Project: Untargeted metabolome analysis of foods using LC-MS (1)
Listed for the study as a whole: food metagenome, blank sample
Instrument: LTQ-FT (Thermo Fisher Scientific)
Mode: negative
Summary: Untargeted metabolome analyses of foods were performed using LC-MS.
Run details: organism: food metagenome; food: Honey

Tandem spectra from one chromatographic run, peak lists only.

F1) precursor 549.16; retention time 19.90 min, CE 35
- Strong, >33%: 503.30

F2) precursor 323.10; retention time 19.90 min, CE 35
- Strong, >33%: 112.90; 143.03; 161.03; 233.09; 305.14
- Medium, 8-33%: 100.92; 124.90; 179.03; 203.13; 221.08; 275.11; 277.04
- Weak, <8%: 118.98; 130.87; 154.91; 167.02; 214.98; 235.06; 249.01; 251.09; 263.16; 293.08

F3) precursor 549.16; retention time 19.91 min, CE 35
- Strong, >33%: 504.22
- Medium, 8-33%: 503.25
- Weak, <8%: 370.28

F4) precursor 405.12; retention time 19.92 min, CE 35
- Strong, >33%: 359.09
- Medium, 8-33%: 242.97; 285.07; 315.15; 317.28; 345.16; 361.19; 375.24; 377.10; 385.10
- Weak, <8%: 136.03; 136.80; 160.96; 163.10; 167.04; 245.21; 272.15; 279.26; 301.29; 320.95; 341.96

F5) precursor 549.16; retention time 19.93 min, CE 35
- Strong, >33%: 503.30

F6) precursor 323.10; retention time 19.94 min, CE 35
- Strong, >33%: 113.01; 160.96; 233.10; 305.12
- Medium, 8-33%: 100.94; 143.03; 178.99; 203.06; 221.10
- Weak, <8%: 118.92; 124.95; 130.92; 154.89; 167.10; 172.85; 214.96; 235.05; 262.94; 275.13; 277.11; 293.07

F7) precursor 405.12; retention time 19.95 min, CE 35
- Strong, >33%: 224.98; 359.13
- Medium, 8-33%: 175.13; 261.11; 277.03; 314.91; 317.07; 325.21; 333.07; 343.20; 361.37; 387.23
- Weak, <8%: 160.98; 196.79; 211.09; 243.17; 265.99; 279.07; 281.31; 287.00; 302.88; 307.21; 308.10; 344.84; 349.09; 388.24

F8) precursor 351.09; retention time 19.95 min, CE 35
- Strong, >33%: 305.12
- Weak, <8%: 142.95; 179.05; 323.20

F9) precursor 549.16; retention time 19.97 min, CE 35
- Strong, >33%: 503.32

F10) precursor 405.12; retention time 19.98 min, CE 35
- Strong, >33%: 225.17; 227.23; 242.83; 315.02; 359.17; 361.02; 368.71
- Medium, 8-33%: 164.24; 183.28; 188.74; 199.15; 209.04; 223.03; 249.05; 273.22; 307.21; 328.86; 333.60; 343.34; 344.99; 350.64; 369.33; 374.62; 377.01; 385.33; 386.73; 387.35
- Weak, <8%: 257.14

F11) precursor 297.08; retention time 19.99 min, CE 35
- Strong, >33%: 179.00; 251.05
- Medium, 8-33%: 116.94; 232.83; 253.21
- Weak, <8%: 118.80; 160.96; 206.87; 224.90; 235.22; 253.90; 266.98

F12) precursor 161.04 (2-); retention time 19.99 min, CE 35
- Strong, >33%: 88.82; 98.91; 100.86; 131.00; 143.04
- Medium, 8-33%: 56.81; 58.94; 70.95; 72.91; 82.95; 86.89; 112.90; 116.88
- Weak, <8%: 80.86; 84.86; 96.90; 125.15

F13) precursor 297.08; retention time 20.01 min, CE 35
- Strong, >33%: 179.02; 251.02
- Medium, 8-33%: 117.06; 232.95; 279.03
- Weak, <8%: 112.95; 134.96; 143.00; 160.97; 183.08; 213.01; 221.13; 236.97; 252.00; 253.07; 267.07

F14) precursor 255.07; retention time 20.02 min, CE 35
- Strong, >33%: 179.03
- Medium, 8-33%: 74.88
- Weak, <8%: 118.87; 160.96; 211.06; 236.90

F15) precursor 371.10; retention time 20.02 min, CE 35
- Strong, >33%: 325.25
- Medium, 8-33%: 323.13
- Weak, <8%: 324.18

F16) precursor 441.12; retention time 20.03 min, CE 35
- Strong, >33%: 395.17
- Weak, <8%: 261.26; 279.06; 321.04; 323.18; 351.01; 365.08; 422.17; 423.27

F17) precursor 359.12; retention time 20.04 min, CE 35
- Strong, >33%: 179.07; 323.24; 341.26
- Medium, 8-33%: 140.78; 164.07; 227.17; 237.00; 257.07; 259.31; 262.21; 269.05; 279.07; 286.22; 287.07; 315.17; 331.18
- Weak, <8%: 118.79; 178.05; 216.82; 232.06; 270.21; 270.98; 285.33; 289.28; 291.25; 299.13; 303.01; 305.19

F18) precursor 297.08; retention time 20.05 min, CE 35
- Strong, >33%: 179.06; 251.11
- Medium, 8-33%: 117.04; 232.97; 253.09; 279.13
- Weak, <8%: 88.73; 135.02; 180.82; 221.19; 226.16; 234.99; 269.15

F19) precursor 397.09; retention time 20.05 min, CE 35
- Strong, >33%: 325.16; 353.27
- Medium, 8-33%: 308.31; 309.14; 323.06; 324.24; 351.02; 352.44; 381.20
- Weak, <8%: 149.03; 219.12; 236.17; 283.34; 291.07; 297.05; 315.02; 322.29; 338.56; 355.51; 363.22; 367.05; 371.15

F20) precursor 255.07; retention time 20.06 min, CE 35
- Strong, >33%: 179.01
- Medium, 8-33%: 74.90
- Weak, <8%: 160.92; 211.05; 227.13

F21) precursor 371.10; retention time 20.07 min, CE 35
- Strong, >33%: 325.20
- Medium, 8-33%: 323.15; 324.19

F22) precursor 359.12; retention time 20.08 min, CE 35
- Strong, >33%: 179.01; 323.19; 341.01
- Medium, 8-33%: 152.97; 160.86; 195.26; 204.16; 223.04; 224.96; 238.16; 241.16; 243.06; 251.10; 263.16; 269.02; 285.05; 313.10; 322.12; 331.31; 339.25
- Weak, <8%: 145.17; 153.92; 163.00; 177.25; 257.07; 299.17; 315.30; 339.98

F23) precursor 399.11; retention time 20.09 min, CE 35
- Strong, >33%: 309.14; 323.13; 325.23; 353.16
- Medium, 8-33%: 205.26; 279.01; 352.07; 365.29; 370.94; 381.23
- Weak, <8%: 120.99; 138.91; 150.72; 187.01; 217.17; 219.10; 255.11; 259.30; 262.90; 311.43; 318.20; 323.97; 338.94; 369.07

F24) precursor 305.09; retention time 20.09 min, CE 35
- Strong, >33%: 101.02; 112.96; 124.88; 141.06; 142.86; 161.05; 215.03; 245.13; 258.95; 287.16
- Medium, 8-33%: 118.94; 123.16; 127.11; 131.02; 138.90; 155.04; 167.00; 177.02; 178.91; 197.23; 217.12; 227.05; 231.08; 233.20; 247.01; 263.15; 275.27; 277.25

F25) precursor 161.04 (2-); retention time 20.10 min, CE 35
- Strong, >33%: 98.97; 100.87; 112.98; 116.93; 130.91; 142.92
- Medium, 8-33%: 56.79; 59.04; 74.71; 84.93; 88.97; 115.08; 133.25; 141.19
- Weak, <8%: 70.86; 72.91; 82.87; 124.28; 128.74

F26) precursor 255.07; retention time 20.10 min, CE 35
- Strong, >33%: 178.92
- Medium, 8-33%: 74.93
- Weak, <8%: 160.99; 211.15; 237.10

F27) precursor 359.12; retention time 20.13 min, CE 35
- Strong, >33%: 178.95; 269.12; 323.14
- Medium, 8-33%: 118.40; 122.97; 197.20; 257.14; 259.16; 279.00; 287.25; 297.15; 299.24; 313.11; 314.48; 321.11; 331.28; 341.15
- Weak, <8%: 138.92; 159.13; 207.10; 213.28; 236.83; 275.33; 282.99; 292.08; 293.11; 315.27; 329.27

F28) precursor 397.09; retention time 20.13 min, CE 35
- Strong, >33%: 323.22; 350.88
- Weak, <8%: 353.29; 385.07

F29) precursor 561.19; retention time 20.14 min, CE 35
- Strong, >33%: 279.12; 381.20
- Medium, 8-33%: 237.04; 375.01; 382.14; 455.14; 462.91; 471.45; 485.37; 501.11; 515.11
- Weak, <8%: 181.20; 219.07; 241.15; 293.21; 309.32; 337.04; 353.22; 362.99; 364.96; 373.51; 445.06; 479.58; 517.33; 541.97

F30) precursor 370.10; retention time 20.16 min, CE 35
- Strong, >33%: 323.15; 324.14

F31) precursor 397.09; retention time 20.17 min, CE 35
- Strong, >33%: 323.20; 350.98
- Weak, <8%: 130.99; 234.89; 307.03; 322.54; 353.23; 368.87

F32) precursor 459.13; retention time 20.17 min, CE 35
- Strong, >33%: 413.23; 415.48
- Medium, 8-33%: 279.09; 296.27; 305.15; 307.37; 341.00; 361.26; 369.26; 383.23; 411.00; 441.16
- Weak, <8%: 179.03; 206.89; 217.03; 243.30; 257.10; 317.13; 329.49; 333.12; 334.32; 343.27; 363.18; 384.30; 398.40; 431.30

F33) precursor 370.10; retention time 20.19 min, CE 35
- Strong, >33%: 323.19; 324.14

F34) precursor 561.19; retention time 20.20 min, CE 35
- Strong, >33%: 279.09; 381.15; 463.11
- Medium, 8-33%: 366.09; 371.14; 379.22; 383.29; 404.84; 441.21; 446.38; 453.26; 470.86; 471.48; 482.27; 484.96; 501.12; 517.07
- Weak, <8%: 178.71; 191.14; 237.40; 243.06; 363.14; 409.42; 411.23; 445.38; 483.52; 485.79; 543.86

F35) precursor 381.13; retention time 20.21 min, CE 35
- Strong, >33%: 261.14
- Medium, 8-33%: 201.11; 243.19; 363.25
- Weak, <8%: 273.17; 291.15; 319.28

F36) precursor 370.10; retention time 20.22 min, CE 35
- Strong, >33%: 323.15; 324.14

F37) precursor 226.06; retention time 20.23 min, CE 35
- Strong, >33%: 180.03
- Medium, 8-33%: 179.05; 182.09

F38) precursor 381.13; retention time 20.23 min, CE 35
- Strong, >33%: 261.10
- Medium, 8-33%: 201.10; 243.06; 363.19
- Weak, <8%: 273.19; 291.22

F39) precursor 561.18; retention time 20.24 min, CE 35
- Strong, >33%: 381.15
- Medium, 8-33%: 279.01; 471.16; 485.46; 501.07; 542.29; 542.98
- Weak, <8%: 198.93; 277.00; 303.11; 363.13; 383.20; 399.26; 440.23; 441.20; 514.30; 516.20; 538.71; 541.55

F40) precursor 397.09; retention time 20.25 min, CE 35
- Strong, >33%: 323.10; 351.01
- Weak, <8%: 227.28; 235.07

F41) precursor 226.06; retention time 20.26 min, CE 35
- Strong, >33%: 180.04
- Medium, 8-33%: 179.10
- Weak, <8%: 167.86; 208.22

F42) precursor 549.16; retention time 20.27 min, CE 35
- Strong, >33%: 504.29
- Medium, 8-33%: 503.41

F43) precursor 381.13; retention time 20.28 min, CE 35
- Strong, >33%: 261.07
- Medium, 8-33%: 201.11; 243.09; 273.20; 363.15
- Weak, <8%: 199.14; 291.23

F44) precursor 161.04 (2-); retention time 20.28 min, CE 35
- Strong, >33%: 98.98; 100.96; 131.03; 142.95
- Medium, 8-33%: 72.99; 83.06; 84.97; 96.99; 112.89; 114.89; 116.98; 124.95
- Weak, <8%: 57.12; 68.70; 70.79; 119.09; 128.73; 132.86

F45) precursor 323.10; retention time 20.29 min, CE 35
- Strong, >33%: 112.99; 160.99; 233.09; 305.14
- Medium, 8-33%: 100.98; 142.92; 178.99; 203.01; 221.07
- Weak, <8%: 118.92; 124.92; 128.94; 130.88; 155.07; 166.96; 197.05; 214.98; 235.18; 245.04; 262.98; 275.08; 277.12; 293.03

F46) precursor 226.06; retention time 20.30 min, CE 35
- Strong, >33%: 180.02
- Medium, 8-33%: 178.97
- Weak, <8%: 137.12; 165.93; 182.04

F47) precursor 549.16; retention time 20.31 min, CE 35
- Strong, >33%: 504.25
- Weak, <8%: 370.11

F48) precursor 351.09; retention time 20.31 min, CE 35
- Strong, >33%: 305.03
- Weak, <8%: 142.92; 178.97; 323.27

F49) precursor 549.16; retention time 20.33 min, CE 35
- Strong, >33%: 503.27

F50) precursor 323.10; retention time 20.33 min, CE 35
- Strong, >33%: 112.98; 161.01; 232.99; 305.12
- Medium, 8-33%: 101.00; 125.00; 142.94; 179.02; 202.97; 221.07; 277.17
- Weak, <8%: 118.86; 128.95; 130.95; 159.00; 167.12; 215.08; 250.86; 263.05; 275.06; 293.15

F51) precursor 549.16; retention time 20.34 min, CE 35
- Strong, >33%: 504.27
- Medium, 8-33%: 503.26
- Weak, <8%: 370.04
